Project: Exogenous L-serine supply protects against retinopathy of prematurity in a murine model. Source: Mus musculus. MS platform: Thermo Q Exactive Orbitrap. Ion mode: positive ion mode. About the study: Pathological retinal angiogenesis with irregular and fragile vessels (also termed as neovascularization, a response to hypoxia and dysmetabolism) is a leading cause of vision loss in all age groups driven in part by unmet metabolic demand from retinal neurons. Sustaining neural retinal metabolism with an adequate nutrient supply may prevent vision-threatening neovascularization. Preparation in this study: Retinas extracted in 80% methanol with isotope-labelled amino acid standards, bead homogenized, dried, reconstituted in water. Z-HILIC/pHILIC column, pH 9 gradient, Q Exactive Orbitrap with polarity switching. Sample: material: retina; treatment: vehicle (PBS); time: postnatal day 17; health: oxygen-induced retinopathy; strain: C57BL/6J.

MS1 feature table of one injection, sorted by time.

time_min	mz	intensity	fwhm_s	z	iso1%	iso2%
20.80	112.0870	4.3e4	37	-	-	-
20.80	242.9719	2.9e4	69	-	-	-
20.82	189.1340	7.7e4	22	1	10	-
20.98	137.9835	3.0e4	152	-	-	-
21.01	96.9576	6.3e4	228	-	-	-
21.05	162.9286	6.6e4	62	-	-	-
21.15	103.9554	6.2e4	15	-	-	-
21.15	230.0529	3.5e4	64	1	14	-
21.15	307.0265	3.2e4	64	-	-	-
21.17	136.9495	4.0e4	59	-	-	-
21.21	142.9478	2.7e4	108	-	-	-
21.26	268.8924	3.8e4	48	-	-	-
21.28	234.9170	6.7e4	44	-	-	-
21.28	168.9455	3.7e4	44	-	-	-
21.28	218.9357	2.9e4	62	-	-	-
21.31	202.9209	8.7e4	52	-	-	-
21.31	230.0491	2.2e4	156	-	-	-
21.33	164.9296	2.5e4	57	-	-	-
21.38	274.9093	3.5e4	44	-	-	-
21.42	103.9554	6.3e4	7	-	-	-
21.42	175.1184	4.9e4	191	-	-	-
21.45	116.0019	5.5e4	138	-	-	-
21.45	191.1383	5.1e4	15	-	-	-
21.45	290.8832	2.3e4	14	-	-	-
21.47	218.8948	4.8e4	10	-	-	-
21.47	297.0213	4.6e4	19	-	-	-
21.47	250.8909	4.4e4	11	-	-	-
21.49	306.8571	2.9e4	7	-	-	-
21.49	184.9194	2.9e4	10	-	-	-
21.49	284.8659	2.2e4	10	-	-	-
21.54	234.8687	4.5e4	10	-	-	-
21.56	194.8762	4.1e4	17	-	-	-
21.56	316.8141	2.6e4	11	-	-	-
21.58	250.8425	3.3e4	10	-	-	-
21.61	175.1436	5.9e4	61	-	-	-
21.61	316.7845	3.0e4	9	-	-	-
21.63	314.7863	9.4e4	9	-	-	-
21.63	354.7787	6.9e4	11	-	-	-
21.63	232.8409	3.1e4	13	-	-	-
21.63	436.7243	3.1e4	11	-	-	-
